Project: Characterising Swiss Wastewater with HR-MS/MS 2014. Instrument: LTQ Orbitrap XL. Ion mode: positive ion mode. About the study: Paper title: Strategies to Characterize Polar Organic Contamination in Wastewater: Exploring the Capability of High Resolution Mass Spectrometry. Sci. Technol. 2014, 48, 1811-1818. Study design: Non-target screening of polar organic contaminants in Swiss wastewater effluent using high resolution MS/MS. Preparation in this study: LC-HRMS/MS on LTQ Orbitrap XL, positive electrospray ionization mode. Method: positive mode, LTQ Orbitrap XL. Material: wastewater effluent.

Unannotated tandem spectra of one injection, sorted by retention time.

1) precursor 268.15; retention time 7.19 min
VERY STRONG [> 60 %] at m/z 250.9255 / 250.0374.
STRONG [25–60 %] at m/z 232.9195.
MEDIUM [5–25 %] at m/z 221.9639.
WEAK [≤ 5 %] at m/z 253.0210 / 239.9799 / 235.9785 / 231.9808 / 208.0061 / 207.0592.

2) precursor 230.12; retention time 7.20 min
VERY STRONG [> 60 %] at m/z 212.0181 / 187.9686.
MEDIUM [5–25 %] at m/z 213.0042 / 202.0542 / 185.9165 / 183.9793 / 173.9948 / 170.0113 / 166.9959 / 144.9884.

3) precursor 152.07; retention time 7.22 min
VERY STRONG [> 60 %] at m/z 119.9728.
STRONG [25–60 %] at m/z 134.9241 / 133.9241 / 124.0432 / 109.9844.
MEDIUM [5–25 %] at m/z 109.0632 / 80.8752.
WEAK [≤ 5 %] at m/z 137.0903 / 95.8691 / 84.0337.

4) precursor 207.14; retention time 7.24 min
VERY STRONG [> 60 %] at m/z 188.9671.
MEDIUM [5–25 %] at m/z 178.9309 / 174.9718 / 164.9876 / 160.9852 / 150.9433 / 147.0006 / 136.9429 / 130.9417 / 128.9597.

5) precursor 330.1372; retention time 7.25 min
VERY STRONG [> 60 %] at m/z 313.0186.
STRONG [25–60 %] at m/z 273.0712.
MEDIUM [5–25 %] at m/z 313.9049 / 303.0915 / 299.0685 / 295.0327 / 287.0695 / 285.0510 / 271.0533 / 256.9675.

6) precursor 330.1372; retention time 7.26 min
VERY STRONG [> 60 %] at m/z 313.1804 / 313.1439.
STRONG [25–60 %] at m/z 291.1612 / 189.8714 / 187.7862 / 138.8779 / 110.0537 / 72.1018 / 61.0711.

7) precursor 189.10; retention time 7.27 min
VERY STRONG [> 60 %] at m/z 170.8470 / 160.8858.
STRONG [25–60 %] at m/z 146.9255 / 144.9696 / 142.9424.
MEDIUM [5–25 %] at m/z 173.8778 / 171.9924 / 156.9814 / 132.9814 / 120.9969.

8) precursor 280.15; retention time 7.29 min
VERY STRONG [> 60 %] at m/z 261.9911.
STRONG [25–60 %] at m/z 262.9770 / 252.0137 / 233.9754.
MEDIUM [5–25 %] at m/z 248.0264 / 245.1645 / 244.0513 / 236.0244 / 220.0321 / 218.0573.

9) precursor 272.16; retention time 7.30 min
VERY STRONG [> 60 %] at m/z 253.9565.
STRONG [25–60 %] at m/z 243.9159 / 225.9444 / 166.9078.
MEDIUM [5–25 %] at m/z 254.7697 / 230.0885 / 228.0476 / 216.0902 / 212.0639 / 182.9730.

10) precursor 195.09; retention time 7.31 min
VERY STRONG [> 60 %] at m/z 176.8562.
STRONG [25–60 %] at m/z 149.0156 / 137.9344.
MEDIUM [5–25 %] at m/z 178.0782 / 167.0095 / 162.8734 / 153.0110 / 134.9578 / 132.9860 / 88.8991.

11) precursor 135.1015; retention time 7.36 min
VERY STRONG [> 60 %] at m/z 92.9400.
STRONG [25–60 %] at m/z 89.9396 / 88.9470.
MEDIUM [5–25 %] at m/z 117.9167 / 117.0000 / 80.9167.

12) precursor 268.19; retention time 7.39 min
VERY STRONG [> 60 %] at m/z 250.9399 / 250.0355.
STRONG [25–60 %] at m/z 232.9744.
MEDIUM [5–25 %] at m/z 252.9698 / 240.1094 / 235.9815 / 231.9877 / 226.0810 / 222.0245 / 208.1248.

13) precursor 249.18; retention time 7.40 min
VERY STRONG [> 60 %] at m/z 230.9854.
STRONG [25–60 %] at m/z 203.0223.
MEDIUM [5–25 %] at m/z 220.9810 / 212.9797 / 207.0824 / 204.9870 / 192.9802 / 189.1141 / 175.0631 / 161.0509.

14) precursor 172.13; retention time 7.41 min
VERY STRONG [> 60 %] at m/z 155.0110 / 153.9302.
MEDIUM [5–25 %] at m/z 157.0332 / 143.9884 / 127.9091 / 126.0816 / 113.9200 / 90.0520 / 87.8874.
WEAK [≤ 5 %] at m/z 98.0827.

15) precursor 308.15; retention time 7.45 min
VERY STRONG [> 60 %] at m/z 289.8810.
STRONG [25–60 %] at m/z 291.0173 / 261.9988.
MEDIUM [5–25 %] at m/z 273.0219 / 272.0587 / 264.1264 / 248.0968 / 236.0495.
WEAK [≤ 5 %] at m/z 279.9351 / 152.1156.

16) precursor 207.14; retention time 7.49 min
VERY STRONG [> 60 %] at m/z 188.9275.
STRONG [25–60 %] at m/z 130.9819.
MEDIUM [5–25 %] at m/z 179.1155 / 174.9407 / 165.0109 / 161.0491 / 150.9942 / 136.9078 / 128.9171 / 72.9063.

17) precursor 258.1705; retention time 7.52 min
VERY STRONG [> 60 %] at m/z 241.9597.
STRONG [25–60 %] at m/z 218.0310.
MEDIUM [5–25 %] at m/z 242.9103 / 232.0855 / 213.9558 / 199.9440.
WEAK [≤ 5 %] at m/z 228.0021 / 225.0403 / 215.8890 / 190.0254.

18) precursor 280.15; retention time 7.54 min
VERY STRONG [> 60 %] at m/z 262.0381.
STRONG [25–60 %] at m/z 234.1408 / 157.0023.
MEDIUM [5–25 %] at m/z 262.9652 / 252.0460 / 247.9172 / 237.9678 / 219.9570 / 215.9671 / 128.9921.

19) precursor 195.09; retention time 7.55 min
VERY STRONG [> 60 %] at m/z 176.9731 / 137.9495.
STRONG [25–60 %] at m/z 167.0294 / 149.0422.
MEDIUM [5–25 %] at m/z 177.9858 / 163.0188 / 152.8788 / 150.9496 / 135.0045 / 132.9097.

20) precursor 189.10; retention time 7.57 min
VERY STRONG [> 60 %] at m/z 170.9389 / 160.9199.
STRONG [25–60 %] at m/z 146.9795 / 142.9963.
MEDIUM [5–25 %] at m/z 156.9370 / 146.1036 / 144.9427 / 132.9640 / 118.8531 / 76.9881.

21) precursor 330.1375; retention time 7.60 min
VERY STRONG [> 60 %] at m/z 312.9827.
MEDIUM [5–25 %] at m/z 314.1622 / 303.0553 / 299.0351 / 295.0697 / 286.9076 / 284.9520 / 275.1237 / 273.0792 / 271.0190.

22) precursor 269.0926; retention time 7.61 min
VERY STRONG [> 60 %] at m/z 253.0183 / 224.9328.
MEDIUM [5–25 %] at m/z 253.9315 / 243.0849 / 234.8836 / 229.0116 / 225.8796 / 206.9772 / 182.0493 / 175.0683.

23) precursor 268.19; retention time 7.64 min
VERY STRONG [> 60 %] at m/z 250.9899 / 192.9493.
STRONG [25–60 %] at m/z 249.9855.
MEDIUM [5–25 %] at m/z 240.0734 / 232.9818 / 222.1555.
WEAK [≤ 5 %] at m/z 252.9971 / 232.1278 / 225.8300 / 204.0427.

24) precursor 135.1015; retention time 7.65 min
VERY STRONG [> 60 %] at m/z 107.0412.
MEDIUM [5–25 %] at m/z 93.0000 / 89.9097 / 89.1134.
WEAK [≤ 5 %] at m/z 82.9167.

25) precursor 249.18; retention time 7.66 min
VERY STRONG [> 60 %] at m/z 231.0052.
STRONG [25–60 %] at m/z 231.9829 / 203.0397.
MEDIUM [5–25 %] at m/z 234.0875 / 220.9394 / 213.0878 / 207.0447 / 189.0126 / 187.1168 / 174.9253.

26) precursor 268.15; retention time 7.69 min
VERY STRONG [> 60 %] at m/z 250.9149 / 192.9431.
STRONG [25–60 %] at m/z 250.0805.
MEDIUM [5–25 %] at m/z 232.8999 / 232.0568 / 226.0591 / 222.0827 / 204.1556 / 101.8722.
WEAK [≤ 5 %] at m/z 236.0870.

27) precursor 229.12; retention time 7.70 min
VERY STRONG [> 60 %] at m/z 210.9484.
STRONG [25–60 %] at m/z 200.9482 / 182.9762.
MEDIUM [5–25 %] at m/z 214.0539 / 196.8726 / 193.0918 / 186.9617 / 184.9751 / 172.9807 / 155.0477.

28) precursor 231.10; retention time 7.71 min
VERY STRONG [> 60 %] at m/z 212.9418 / 184.9224.
STRONG [25–60 %] at m/z 203.0178 / 188.9528.
MEDIUM [5–25 %] at m/z 213.9723 / 198.9786 / 187.2225 / 173.0667 / 170.9165 / 155.1873.

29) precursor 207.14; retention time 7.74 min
VERY STRONG [> 60 %] at m/z 189.0011 / 176.9352.
STRONG [25–60 %] at m/z 178.9645 / 164.8957 / 160.9524.
MEDIUM [5–25 %] at m/z 191.9215 / 150.8926 / 146.9792 / 130.8951 / 128.9882.

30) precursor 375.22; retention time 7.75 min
VERY STRONG [> 60 %] at m/z 357.0132.
MEDIUM [5–25 %] at m/z 358.0482 / 343.1090 / 339.0114 / 329.0436 / 321.1296 / 303.1177 / 253.0781 / 237.0044 / 146.8926.

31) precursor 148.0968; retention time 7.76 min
VERY STRONG [> 60 %] at m/z 132.9361 / 131.9153 / 121.8820 / 106.9816.
STRONG [25–60 %] at m/z 117.9071 / 56.9548.
MEDIUM [5–25 %] at m/z 120.0285 / 105.0304 / 90.9147.
WEAK [≤ 5 %] at m/z 131.0000.

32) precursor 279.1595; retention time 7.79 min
VERY STRONG [> 60 %] at m/z 262.8964 / 261.9819.
STRONG [25–60 %] at m/z 247.9251 / 216.0059.
MEDIUM [5–25 %] at m/z 244.9379 / 237.9562 / 233.9699 / 219.7725 / 205.9588 / 157.0078.

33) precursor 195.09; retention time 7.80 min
VERY STRONG [> 60 %] at m/z 176.9291.
STRONG [25–60 %] at m/z 166.9583 / 153.0051 / 148.9887 / 137.8632.
MEDIUM [5–25 %] at m/z 162.9824 / 150.9384 / 138.9717 / 134.9840 / 132.9891.

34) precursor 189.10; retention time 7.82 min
VERY STRONG [> 60 %] at m/z 170.9596 / 160.9920 / 142.8892.
STRONG [25–60 %] at m/z 146.8860 / 145.0226 / 90.9066.
MEDIUM [5–25 %] at m/z 156.9547 / 132.9254 / 82.9955 / 76.8814.

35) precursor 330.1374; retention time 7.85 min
VERY STRONG [> 60 %] at m/z 313.0826.
MEDIUM [5–25 %] at m/z 313.9035 / 303.1566 / 299.0564 / 294.9380 / 287.0827 / 284.9854 / 271.1378 / 243.0516 / 224.9520.

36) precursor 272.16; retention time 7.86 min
VERY STRONG [> 60 %] at m/z 253.9756 / 229.9373.
STRONG [25–60 %] at m/z 254.8948 / 226.0960.
MEDIUM [5–25 %] at m/z 244.1689 / 239.9905 / 228.1145 / 211.9818 / 202.0661 / 146.9353.

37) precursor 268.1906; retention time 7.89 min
VERY STRONG [> 60 %] at m/z 250.9694.
STRONG [25–60 %] at m/z 250.0288.
MEDIUM [5–25 %] at m/z 240.1384 / 235.9384 / 233.0628 / 232.0085 / 192.9461 / 101.8832.
WEAK [≤ 5 %] at m/z 222.0385 / 194.0489.

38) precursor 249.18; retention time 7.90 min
VERY STRONG [> 60 %] at m/z 230.9355.
STRONG [25–60 %] at m/z 202.9838.
MEDIUM [5–25 %] at m/z 234.0521 / 220.9687 / 213.0730 / 207.1400 / 189.0803 / 174.9856.
WEAK [≤ 5 %] at m/z 232.0907 / 191.0143.

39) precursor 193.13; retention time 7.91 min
VERY STRONG [> 60 %] at m/z 174.9701 / 136.9095.
MEDIUM [5–25 %] at m/z 175.9917 / 165.0112 / 160.9886 / 156.9907 / 151.0570 / 149.0320 / 147.0439 / 133.0330.

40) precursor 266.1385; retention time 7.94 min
VERY STRONG [> 60 %] at m/z 251.0007.
STRONG [25–60 %] at m/z 250.0136.
MEDIUM [5–25 %] at m/z 232.9496 / 222.0735 / 101.8852.
WEAK [≤ 5 %] at m/z 236.8993 / 226.0482 / 224.1020 / 193.9191 / 192.9447.

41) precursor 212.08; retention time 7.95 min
VERY STRONG [> 60 %] at m/z 133.9147.
STRONG [25–60 %] at m/z 166.9480 / 138.8495.
MEDIUM [5–25 %] at m/z 105.8845.
WEAK [≤ 5 %] at m/z 194.9635 / 193.9064 / 170.0295 / 125.9832.

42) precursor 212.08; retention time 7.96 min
VERY STRONG [> 60 %] at m/z 138.9939 / 106.0646.
STRONG [25–60 %] at m/z 167.0850.
MEDIUM [5–25 %] at m/z 165.0687 / 152.0616 / 134.0600.
WEAK [≤ 5 %] at m/z 163.9346 / 145.0670 / 138.1830 / 90.0605.

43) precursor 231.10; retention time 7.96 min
VERY STRONG [> 60 %] at m/z 212.9210.
STRONG [25–60 %] at m/z 213.9508 / 184.9515.
MEDIUM [5–25 %] at m/z 203.0350 / 198.9657 / 188.9752 / 186.8954 / 186.0345 / 174.9721 / 170.9346.

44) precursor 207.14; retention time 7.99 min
VERY STRONG [> 60 %] at m/z 188.9353.
STRONG [25–60 %] at m/z 179.0156 / 165.0211 / 160.8689 / 130.9945.
MEDIUM [5–25 %] at m/z 191.8957 / 175.0575 / 150.9747 / 147.0277 / 128.9851.

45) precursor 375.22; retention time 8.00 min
VERY STRONG [> 60 %] at m/z 356.9901.
MEDIUM [5–25 %] at m/z 358.0915 / 343.1428 / 339.1393 / 331.0394 / 329.0571 / 321.0458 / 311.0859 / 303.0190 / 281.0687.

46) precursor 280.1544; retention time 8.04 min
VERY STRONG [> 60 %] at m/z 262.9205 / 262.1539.
STRONG [25–60 %] at m/z 247.9786 / 215.9952.
MEDIUM [5–25 %] at m/z 265.0568 / 244.9829 / 237.9356 / 233.8805 / 220.0700 / 143.0703.

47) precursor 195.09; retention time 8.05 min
VERY STRONG [> 60 %] at m/z 176.8829 / 137.8750.
STRONG [25–60 %] at m/z 166.8909 / 152.9984 / 148.8733.
MEDIUM [5–25 %] at m/z 151.0342 / 138.9790 / 134.9628 / 124.9733 / 106.9434.

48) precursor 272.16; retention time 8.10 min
VERY STRONG [> 60 %] at m/z 254.0062.
STRONG [25–60 %] at m/z 230.0202.
MEDIUM [5–25 %] at m/z 254.9876 / 244.0720 / 237.0723 / 228.0683 / 226.0244 / 198.9993 / 186.0003 / 147.0572.

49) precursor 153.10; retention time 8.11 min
VERY STRONG [> 60 %] at m/z 134.9673 / 124.8901.
STRONG [25–60 %] at m/z 108.8811 / 92.9574.
MEDIUM [5–25 %] at m/z 135.8764 / 111.0187 / 106.8859 / 95.0043 / 82.9361 / 80.9559.

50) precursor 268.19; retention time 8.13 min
VERY STRONG [> 60 %] at m/z 250.9496.
STRONG [25–60 %] at m/z 249.9611.
MEDIUM [5–25 %] at m/z 233.0074.
WEAK [≤ 5 %] at m/z 252.9438 / 232.0125 / 223.1586 / 222.0363 / 214.1139.

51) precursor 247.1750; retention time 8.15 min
VERY STRONG [> 60 %] at m/z 192.9526.
STRONG [25–60 %] at m/z 230.9323.
MEDIUM [5–25 %] at m/z 221.0874 / 207.0103 / 205.1806 / 202.9492 / 192.0131 / 189.0284.
WEAK [≤ 5 %] at m/z 213.0289 / 190.9159.

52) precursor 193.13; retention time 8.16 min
VERY STRONG [> 60 %] at m/z 174.9243.
STRONG [25–60 %] at m/z 136.8694.
MEDIUM [5–25 %] at m/z 164.9798 / 160.9430 / 151.0326 / 149.0182 / 147.0742 / 135.0049 / 134.0516 / 132.9935.

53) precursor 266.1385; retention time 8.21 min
VERY STRONG [> 60 %] at m/z 250.9311 / 250.1134.
MEDIUM [5–25 %] at m/z 233.0399 / 232.1164 / 221.9742.
WEAK [≤ 5 %] at m/z 235.9911 / 224.1103 / 220.0538 / 207.9189 / 205.0110.

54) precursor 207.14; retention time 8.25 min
VERY STRONG [> 60 %] at m/z 188.9097 / 178.9293.
STRONG [25–60 %] at m/z 165.0200 / 160.9627 / 158.9634 / 130.9261.
MEDIUM [5–25 %] at m/z 177.0395 / 150.9676 / 146.9990 / 133.0728.

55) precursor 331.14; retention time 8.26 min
VERY STRONG [> 60 %] at m/z 312.9962.
MEDIUM [5–25 %] at m/z 313.9165 / 299.0020 / 295.0670 / 287.1912 / 284.9908 / 271.0915 / 267.0750 / 256.8842.
WEAK [≤ 5 %] at m/z 252.9714.

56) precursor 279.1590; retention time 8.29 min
VERY STRONG [> 60 %] at m/z 261.9999.
STRONG [25–60 %] at m/z 262.9221 / 252.0980 / 234.0177.
MEDIUM [5–25 %] at m/z 248.0855 / 245.0843 / 238.1541 / 145.0181 / 142.9515 / 121.0035.

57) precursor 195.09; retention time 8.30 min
VERY STRONG [> 60 %] at m/z 176.8774 / 152.8898 / 137.8265.
STRONG [25–60 %] at m/z 167.0122 / 135.0461.
MEDIUM [5–25 %] at m/z 165.0063 / 162.9149 / 159.0057 / 149.0298 / 132.8835.

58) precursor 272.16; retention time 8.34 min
VERY STRONG [> 60 %] at m/z 200.9826.
STRONG [25–60 %] at m/z 227.0044 / 186.0537.
MEDIUM [5–25 %] at m/z 254.0234 / 230.0149 / 225.9656 / 198.9547 / 166.0555 / 145.0206 / 132.9078.

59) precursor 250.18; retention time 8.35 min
VERY STRONG [> 60 %] at m/z 231.9671.
STRONG [25–60 %] at m/z 222.0811 / 204.0263 / 202.9869 / 194.0526.
MEDIUM [5–25 %] at m/z 235.0043 / 233.1279 / 192.8742 / 190.0843 / 176.1412.

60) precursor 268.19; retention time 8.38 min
VERY STRONG [> 60 %] at m/z 250.9610 / 250.0097.
STRONG [25–60 %] at m/z 232.9702.
MEDIUM [5–25 %] at m/z 240.0562 / 235.9627 / 232.0367 / 226.0870 / 222.0416 / 211.9989.
WEAK [≤ 5 %] at m/z 224.0630.
